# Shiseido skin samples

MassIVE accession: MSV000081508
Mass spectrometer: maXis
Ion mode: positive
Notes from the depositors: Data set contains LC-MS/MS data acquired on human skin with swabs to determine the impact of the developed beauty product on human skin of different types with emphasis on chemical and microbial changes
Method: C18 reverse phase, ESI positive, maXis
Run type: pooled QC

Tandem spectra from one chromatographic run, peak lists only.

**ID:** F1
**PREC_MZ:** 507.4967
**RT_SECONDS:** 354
ProductMz INTENSITY
95.0094 0.422
175.9878 0.281
215.0214 0.458
232.9201 0.292
244.9018 0.583
247.0006 0.406
252.9243 0.448
321.9285 0.755
336.8879 0.562
339.9865 0.318
348.9801 0.354
369.8733 0.370
378.8765 0.636
401.8662 0.396
408.9431 0.276
439.9681 0.370
451.9846 0.516
453.9104 0.349
453.9495 0.542
456.8104 0.396
459.4449 0.448
470.8707 0.312
472.7961 0.386
480.4908 0.401
484.0035 0.490
495.2209 0.287
498.4828 1.000
505.8616 0.360
$$$$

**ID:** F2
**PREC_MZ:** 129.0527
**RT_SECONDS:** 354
ProductMz INTENSITY
128.2178 0.097
128.9613 0.219
129.0520 1.000
129.1005 0.212
$$$$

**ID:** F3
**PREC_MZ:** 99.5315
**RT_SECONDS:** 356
ProductMz INTENSITY
82.0162 0.056
82.0364 0.124
88.0218 1.000
96.0087 0.585
97.0296 0.509
$$$$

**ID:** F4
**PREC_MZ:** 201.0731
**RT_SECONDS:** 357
ProductMz INTENSITY
137.0998 0.075
152.1819 0.012
177.9762 0.088
201.0726 1.000
$$$$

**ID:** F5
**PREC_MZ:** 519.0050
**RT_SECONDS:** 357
ProductMz INTENSITY
255.2282 0.091
308.9274 0.132
310.8986 0.112
319.9260 0.122
332.9835 0.177
334.8624 0.112
339.9730 0.122
368.8722 0.165
387.2460 0.180
391.9564 0.088
395.4763 0.118
404.4839 0.139
416.4818 0.128
429.8455 0.084
451.5135 0.189
458.8735 0.096
459.0963 0.104
460.4424 0.105
480.4763 0.138
480.9763 0.105
498.4891 1.000
507.4935 0.546
507.5518 0.085
507.9918 0.166
511.1284 0.133
516.9162 0.136
517.3094 0.092
519.0016 0.153
$$$$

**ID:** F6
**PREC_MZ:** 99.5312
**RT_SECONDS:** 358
ProductMz INTENSITY
88.0251 0.366
88.5239 0.579
90.5253 1.000
97.0269 0.503
99.5296 0.290
$$$$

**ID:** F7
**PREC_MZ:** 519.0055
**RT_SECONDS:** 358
ProductMz INTENSITY
186.9834 0.046
228.9363 0.316
250.9149 0.266
263.0137 0.273
292.3330 0.319
306.0886 0.247
314.0260 0.207
321.9250 0.171
377.1104 0.451
389.0728 0.296
389.1149 0.211
405.2079 0.247
416.7904 0.543
428.8321 0.145
429.9552 0.227
449.9436 0.043
463.3371 0.178
474.8030 0.112
498.4815 0.648
501.5655 0.105
502.1965 0.132
502.7412 0.217
502.9510 0.168
506.1335 0.046
507.5048 1.000
507.5995 0.319
508.0040 0.194
$$$$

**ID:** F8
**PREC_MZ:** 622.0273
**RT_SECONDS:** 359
ProductMz INTENSITY
154.9989 0.121
175.9866 0.108
206.9430 0.114
268.9841 0.080
269.9353 0.109
335.8542 0.055
354.9666 0.109
360.3748 0.150
380.8664 0.109
390.8526 0.094
410.8262 0.111
411.9887 0.073
430.8649 0.160
450.8126 0.143
465.8800 0.098
469.1570 0.062
475.9843 0.080
479.3174 0.028
488.8125 0.108
495.2030 0.067
512.7730 0.045
517.8359 0.049
535.8347 0.093
540.0172 0.083
548.8141 0.102
603.8136 0.060
604.9824 0.062
622.0306 1.000
$$$$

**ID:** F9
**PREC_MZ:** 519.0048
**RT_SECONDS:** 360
ProductMz INTENSITY
247.9331 0.198
253.0442 0.144
277.1830 0.201
278.9295 0.232
306.0082 0.191
319.9464 0.209
322.9611 0.201
343.9008 0.217
377.8245 0.198
395.9934 0.273
420.3363 0.180
435.8503 0.191
451.4814 0.167
458.8166 0.232
468.8344 0.139
469.5497 0.186
482.4685 0.227
491.3791 0.134
493.5167 0.193
498.5066 0.505
498.8054 0.186
499.5693 0.152
507.4984 1.000
508.0110 0.302
508.5032 0.157
510.0008 0.258
510.5219 0.229
519.0098 0.242
$$$$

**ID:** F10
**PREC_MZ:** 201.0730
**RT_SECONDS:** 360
ProductMz INTENSITY
97.9885 0.115
151.9121 0.095
174.0497 0.020
176.9763 0.091
197.0957 0.094
201.0709 1.000
$$$$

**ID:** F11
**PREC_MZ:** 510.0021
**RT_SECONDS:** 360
ProductMz INTENSITY
150.9651 0.129
228.9122 0.175
246.9036 0.271
256.9626 0.126
295.9295 0.208
324.2122 0.138
330.9775 0.208
339.9336 0.210
342.9143 0.152
353.2116 0.173
384.1646 0.126
393.3993 0.135
425.8510 0.271
451.4951 0.250
453.3018 0.138
460.9154 0.194
462.9798 0.192
469.9303 0.150
472.7083 0.213
476.3713 0.189
489.9885 0.199
493.8314 0.124
497.8747 0.152
498.4999 0.619
498.9886 0.161
507.4916 1.000
507.9962 0.229
508.4909 0.154
$$$$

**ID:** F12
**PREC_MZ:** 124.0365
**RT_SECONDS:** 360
ProductMz INTENSITY
89.9607 0.926
124.0346 1.000
$$$$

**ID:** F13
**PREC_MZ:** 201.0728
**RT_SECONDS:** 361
ProductMz INTENSITY
132.0880 0.193
174.0423 0.111
201.0712 1.000
$$$$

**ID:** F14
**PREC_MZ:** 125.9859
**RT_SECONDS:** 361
ProductMz INTENSITY
106.9606 1.000
122.8701 0.367
$$$$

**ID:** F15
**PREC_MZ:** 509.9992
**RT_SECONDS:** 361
ProductMz INTENSITY
229.9254 0.150
250.9113 0.127
254.8703 0.252
322.3409 0.181
338.9689 0.218
341.2301 0.172
350.9057 0.150
375.8728 0.125
390.9040 0.145
392.8422 0.177
395.4764 0.282
404.4956 0.297
411.8699 0.069
413.8815 0.179
427.8459 0.172
438.7950 0.157
442.3202 0.179
443.8337 0.164
451.4817 0.203
453.9389 0.142
455.5408 0.049
485.0010 0.233
488.7969 0.123
494.9682 0.125
498.4817 0.368
507.4994 1.000
507.8198 0.140
508.0030 0.260
$$$$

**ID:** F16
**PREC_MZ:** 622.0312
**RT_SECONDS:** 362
ProductMz INTENSITY
213.0892 0.321
227.9195 0.173
244.9213 0.184
252.9302 0.203
277.2287 0.288
311.9277 0.284
333.9531 0.188
337.0518 0.192
375.1939 0.184
387.9836 0.192
391.9665 0.192
393.9649 0.509
431.3326 0.236
441.3297 0.284
452.8176 0.214
460.3168 0.210
468.9897 0.302
477.9939 0.192
502.8058 0.277
553.8751 0.277
560.7641 0.358
580.7809 0.262
584.2783 0.295
588.9102 0.277
589.6378 0.188
604.4044 0.240
620.4245 0.424
622.0319 1.000
$$$$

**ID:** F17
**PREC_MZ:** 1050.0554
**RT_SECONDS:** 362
ProductMz INTENSITY
129.0554 1.000
130.0555 0.207
173.0824 0.147
177.2252 0.043
214.2486 0.045
239.0764 0.043
480.7128 0.290
571.3970 0.076
573.7179 0.062
663.0979 0.207
740.2150 0.157
740.6937 0.121
746.1967 0.176
750.6474 0.052
754.6251 0.252
773.6016 0.411
788.1428 0.157
799.8040 0.299
837.9097 0.188
866.5249 0.074
893.6466 0.145
903.9412 0.052
905.3259 0.048
914.6710 0.121
924.5605 0.154
960.5896 0.119
964.2223 0.143
1013.9310 0.100
$$$$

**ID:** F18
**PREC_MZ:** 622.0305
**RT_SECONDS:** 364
ProductMz INTENSITY
226.9118 0.153
228.9059 0.164
272.9207 0.134
281.0449 0.103
287.9463 0.181
306.8825 0.084
314.8517 0.097
315.8378 0.143
389.8579 0.307
404.3475 0.143
428.8363 0.139
429.3337 0.149
438.8043 0.166
440.2811 0.134
467.8444 0.145
475.9937 0.149
476.4054 0.069
477.9854 0.141
486.4840 0.139
494.7423 0.109
498.8103 0.134
510.8575 0.206
558.0178 0.103
558.7980 0.147
564.2816 0.111
583.9489 0.160
612.9948 0.168
622.0288 1.000
$$$$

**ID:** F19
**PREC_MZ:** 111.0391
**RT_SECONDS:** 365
ProductMz INTENSITY
74.9311 0.160
74.9782 0.271
79.0223 0.220
87.0046 1.000
88.0248 0.614
88.1221 0.154
90.1040 0.114
91.0239 0.401
96.0065 0.398
97.0286 0.557
99.0114 0.392
$$$$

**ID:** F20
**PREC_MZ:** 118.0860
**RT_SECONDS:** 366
ProductMz INTENSITY
100.0217 0.081
118.0861 1.000
$$$$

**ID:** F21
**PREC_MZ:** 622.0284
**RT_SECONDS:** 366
ProductMz INTENSITY
118.9131 0.165
165.9385 0.151
239.9390 0.156
245.9325 0.181
246.8913 0.183
265.9672 0.228
290.9229 0.228
309.1678 0.158
319.2301 0.194
344.8177 0.194
374.8584 0.187
392.8286 0.352
393.0382 0.160
420.3334 0.273
430.3487 0.203
447.8075 0.133
457.9895 0.122
467.8552 0.260
488.7796 0.153
505.3266 0.147
507.5070 0.165
548.8270 0.174
550.7920 0.214
560.7595 0.255
573.7861 0.172
581.7339 0.201
600.0092 0.271
622.0361 1.000
$$$$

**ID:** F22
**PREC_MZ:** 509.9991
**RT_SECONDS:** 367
ProductMz INTENSITY
212.9203 0.188
248.9114 0.079
303.0376 0.110
312.8963 0.100
321.9261 0.107
337.8751 0.129
361.8050 0.126
362.9237 0.134
368.8810 0.117
378.9440 0.092
380.8756 0.105
384.7979 0.089
421.9765 0.149
431.2498 0.142
433.9528 0.131
435.8178 0.149
442.8135 0.115
451.9635 0.094
472.7909 0.066
480.3686 0.141
484.8025 0.097
486.9793 0.136
498.4844 0.340
499.0011 0.126
502.5204 0.066
506.8204 0.125
507.4991 1.000
507.9988 0.260
$$$$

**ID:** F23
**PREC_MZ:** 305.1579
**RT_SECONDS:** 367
ProductMz INTENSITY
169.0973 0.140
231.8976 0.111
256.0383 0.069
271.1232 0.105
303.1790 0.072
305.1578 1.000
$$$$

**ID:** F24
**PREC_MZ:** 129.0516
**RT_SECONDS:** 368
ProductMz INTENSITY
87.0177 0.208
92.9411 0.250
116.9075 0.057
129.0510 1.000
$$$$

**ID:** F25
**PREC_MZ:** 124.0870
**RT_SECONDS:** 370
ProductMz INTENSITY
89.9606 0.198
104.0344 0.788
124.0840 1.000
$$$$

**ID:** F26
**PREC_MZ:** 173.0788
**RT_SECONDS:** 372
ProductMz INTENSITY
149.9394 0.049
151.9323 0.069
153.1085 0.123
173.0777 1.000
$$$$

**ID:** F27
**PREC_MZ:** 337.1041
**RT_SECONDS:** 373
ProductMz INTENSITY
151.0918 0.234
194.1476 0.251
224.9254 0.215
226.1638 0.290
248.9244 0.446
272.9029 0.306
276.7333 0.059
277.9746 0.254
290.9296 0.303
307.9001 0.309
311.6706 0.098
329.1956 0.287
331.2107 0.257
337.1080 1.000
$$$$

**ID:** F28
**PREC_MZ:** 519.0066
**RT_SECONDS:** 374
ProductMz INTENSITY
173.0104 0.127
268.9161 0.115
293.1668 0.156
301.1506 0.253
312.9580 0.110
320.9096 0.115
340.9942 0.108
345.8113 0.155
348.0041 0.102
360.9627 0.123
371.0641 0.108
403.8806 0.123
433.4908 0.155
433.9424 0.098
462.4415 0.111
464.9639 0.113
482.8251 0.089
493.7846 0.173
495.4162 0.144
498.4944 0.368
498.6808 0.145
501.7806 0.166
507.4991 1.000
508.0099 0.156
508.4872 0.158
512.0080 0.197
517.3534 0.094
519.0076 0.165
$$$$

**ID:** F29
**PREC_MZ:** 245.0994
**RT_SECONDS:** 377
ProductMz INTENSITY
112.1177 0.113
152.9512 0.142
161.0915 0.141
186.8195 0.024
203.1378 0.105
214.1600 0.090
221.1435 0.097
245.1017 1.000
$$$$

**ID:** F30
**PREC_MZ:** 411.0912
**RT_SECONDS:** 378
ProductMz INTENSITY
130.0618 0.307
160.1292 0.040
265.0517 0.180
278.9216 0.167
293.1873 0.158
298.8593 0.125
312.9074 0.067
339.2534 0.038
344.3498 0.040
347.8352 0.203
354.8681 0.163
368.8797 0.138
370.8740 0.178
371.1556 0.167
372.8696 0.167
377.3854 0.031
394.8660 0.167
404.8397 0.143
409.2842 0.165
411.0936 1.000
$$$$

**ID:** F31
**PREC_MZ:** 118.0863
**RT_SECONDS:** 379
ProductMz INTENSITY
118.0377 0.185
118.0864 1.000
$$$$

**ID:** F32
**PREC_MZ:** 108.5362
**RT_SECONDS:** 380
ProductMz INTENSITY
77.0005 1.000
98.0139 0.867
$$$$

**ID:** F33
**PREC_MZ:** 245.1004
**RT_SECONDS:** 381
ProductMz INTENSITY
124.1060 0.049
164.9319 0.170
168.9696 0.096
205.0968 0.140
241.2856 0.027
245.0999 1.000
$$$$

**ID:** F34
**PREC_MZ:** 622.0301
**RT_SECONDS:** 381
ProductMz INTENSITY
247.9347 0.187
301.8485 0.121
337.2177 0.217
352.9361 0.214
354.4328 0.210
355.9641 0.091
374.9325 0.098
389.8430 0.189
390.8529 0.217
415.3040 0.219
452.9051 0.166
455.9816 0.070
512.7393 0.112
514.7871 0.219
539.9982 0.210
549.2628 0.158
563.0823 0.130
586.7451 0.145
591.5219 0.119
607.0944 0.121
622.0361 1.000
$$$$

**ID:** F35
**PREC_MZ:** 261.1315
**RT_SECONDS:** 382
ProductMz INTENSITY
175.1009 0.082
218.0641 0.019
221.9250 0.113
238.9152 0.094
261.1304 1.000
$$$$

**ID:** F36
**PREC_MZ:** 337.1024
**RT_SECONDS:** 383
ProductMz INTENSITY
152.0980 0.226
173.1526 0.469
250.9446 0.452
271.8823 0.418
277.2149 0.435
278.2102 0.050
290.8925 0.289
295.2209 0.239
330.2822 0.075
337.1010 1.000
$$$$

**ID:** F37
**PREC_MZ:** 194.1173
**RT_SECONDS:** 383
ProductMz INTENSITY
135.0037 0.306
167.0741 0.314
171.9466 0.331
174.9743 0.401
176.0232 0.236
176.9749 0.240
177.1129 0.434
194.1168 1.000
$$$$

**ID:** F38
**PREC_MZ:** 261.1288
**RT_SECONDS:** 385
ProductMz INTENSITY
175.0262 0.017
183.0121 0.105
187.1491 0.054
219.1112 0.047
221.1921 0.073
261.1299 1.000
$$$$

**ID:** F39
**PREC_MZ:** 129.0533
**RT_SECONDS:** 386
ProductMz INTENSITY
86.5565 0.948
93.9175 1.000
$$$$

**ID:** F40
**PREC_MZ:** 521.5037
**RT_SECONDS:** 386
ProductMz INTENSITY
229.9012 0.135
310.9113 0.140
319.9189 0.116
320.9901 0.135
323.6888 0.140
330.9671 0.136
349.9898 0.123
371.9444 0.176
377.8762 0.147
395.9073 0.147
410.8091 0.159
437.3071 0.169
451.4938 0.119
453.9403 0.136
474.3686 0.119
489.5042 0.162
491.2516 0.111
498.4900 0.519
498.5819 0.148
498.6649 0.152
500.7453 0.138
507.4958 1.000
507.9847 0.130
508.0133 0.154
508.4250 0.136
508.5129 0.181
510.1650 0.176
517.0180 0.138
$$$$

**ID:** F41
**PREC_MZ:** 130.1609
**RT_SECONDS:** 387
ProductMz INTENSITY
112.9638 0.179
130.1592 1.000
$$$$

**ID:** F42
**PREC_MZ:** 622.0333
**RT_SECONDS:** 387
ProductMz INTENSITY
79.0537 0.172
214.9309 0.244
226.9086 0.101
243.9383 0.118
288.9339 0.161
289.9988 0.101
311.2569 0.141
326.9351 0.039
339.8343 0.199
349.1826 0.170
359.8726 0.269
385.3095 0.190
399.3474 0.199
473.3324 0.108
488.7949 0.130
499.8168 0.195
513.3450 0.060
538.0109 0.155
539.9938 0.122
540.6877 0.052
555.7457 0.234
559.7800 0.228
585.7948 0.072
587.4407 0.110
587.7151 0.097
604.9886 0.070
620.3585 0.193
622.0327 1.000
$$$$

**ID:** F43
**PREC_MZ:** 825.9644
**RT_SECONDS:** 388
ProductMz INTENSITY
302.9196 0.149
447.9286 0.135
467.9204 0.135
522.9678 0.149
564.7028 0.095
590.8083 0.115
598.7759 0.250
610.2452 0.194
627.7292 0.160
637.5270 0.281
646.0632 0.137
683.1981 0.160
693.9315 0.088
694.7282 0.227
695.9498 0.106
704.7115 0.270
707.9673 0.198
710.8600 0.180
712.8029 0.104
719.6712 0.095
724.2620 0.155
730.6935 0.151
731.0894 0.108
783.9182 0.115
805.9115 0.090
810.9221 0.126
818.3861 0.133
825.9690 1.000
$$$$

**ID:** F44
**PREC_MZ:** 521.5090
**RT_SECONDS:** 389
ProductMz INTENSITY
227.9244 0.102
235.9752 0.167
250.8808 0.177
348.2494 0.082
359.8630 0.244
393.8513 0.312
406.3612 0.126
413.7567 0.143
429.2454 0.143
433.9566 0.151
451.7729 0.121
467.3509 0.095
472.8063 0.086
474.8440 0.119
480.4780 0.152
482.7633 0.165
489.5113 0.139
495.8298 0.160
498.4983 0.286
498.9910 0.275
501.9593 0.138
504.8386 0.110
506.8273 0.154
507.5023 1.000
508.5197 0.184
509.4955 0.374
519.0161 0.134
519.5169 0.138
$$$$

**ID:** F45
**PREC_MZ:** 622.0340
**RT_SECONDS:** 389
ProductMz INTENSITY
229.9097 0.101
301.1389 0.127
309.9473 0.181
321.2334 0.127
323.2221 0.097
329.9567 0.060
365.7990 0.120
369.2553 0.118
393.9721 0.116
415.9904 0.161
429.3355 0.209
430.0100 0.110
430.3271 0.129
438.5068 0.170
438.8508 0.219
462.3495 0.163
471.7656 0.122
476.8023 0.142
478.0080 0.073
502.8476 0.071
508.3279 0.118
528.8300 0.122
540.0187 0.241
541.4296 0.140
556.8370 0.125
585.0729 0.065
588.2665 0.166
622.0284 1.000
$$$$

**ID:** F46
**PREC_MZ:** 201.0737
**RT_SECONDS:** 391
ProductMz INTENSITY
113.9646 0.126
156.0156 0.134
162.0090 0.045
177.9781 0.122
201.0753 1.000
$$$$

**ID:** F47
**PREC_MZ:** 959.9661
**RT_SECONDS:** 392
ProductMz INTENSITY
313.9111 0.128
484.8009 0.057
520.5724 0.021
584.6356 0.013
645.8707 0.075
659.6882 0.074
678.2298 0.108
704.1895 0.083
722.6549 0.071
755.9913 0.059
775.7105 0.068
789.9710 0.066
800.6836 0.060
814.6374 0.099
842.6345 0.047
872.9891 0.095
883.6655 0.101
894.6024 0.024
904.6025 0.048
917.7567 0.021
941.6971 0.116
957.9909 0.017
959.9593 1.000
$$$$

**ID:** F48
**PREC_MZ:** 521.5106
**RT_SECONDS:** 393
ProductMz INTENSITY
170.9753 0.142
244.9171 0.117
262.9334 0.103
279.3246 0.190
310.9247 0.131
313.1996 0.142
336.3502 0.161
352.4079 0.218
371.0400 0.145
383.8741 0.110
396.8553 0.133
417.7678 0.126
425.0927 0.149
449.2646 0.133
458.8274 0.170
466.9003 0.136
484.1823 0.140
491.8199 0.103
498.4942 0.544
498.6059 0.142
498.6502 0.156
499.1384 0.163
500.4731 0.176
501.9442 0.163
506.8244 0.117
507.4990 1.000
507.9987 0.220
516.5041 0.229
$$$$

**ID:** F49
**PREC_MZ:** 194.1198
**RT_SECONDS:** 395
ProductMz INTENSITY
97.9905 0.351
133.0771 0.073
135.0409 0.290
158.9674 0.359
174.9682 0.306
176.9726 0.375
194.1207 1.000
$$$$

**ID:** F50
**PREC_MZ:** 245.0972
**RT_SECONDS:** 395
ProductMz INTENSITY
192.9533 0.149
201.1422 0.086
203.1404 0.271
214.9642 0.123
216.9653 0.121
223.0219 0.095
232.9297 0.114
245.0998 1.000
$$$$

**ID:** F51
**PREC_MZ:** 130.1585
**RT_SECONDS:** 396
ProductMz INTENSITY
81.0173 0.044
86.0972 0.351
124.9638 0.177
130.1562 1.000
$$$$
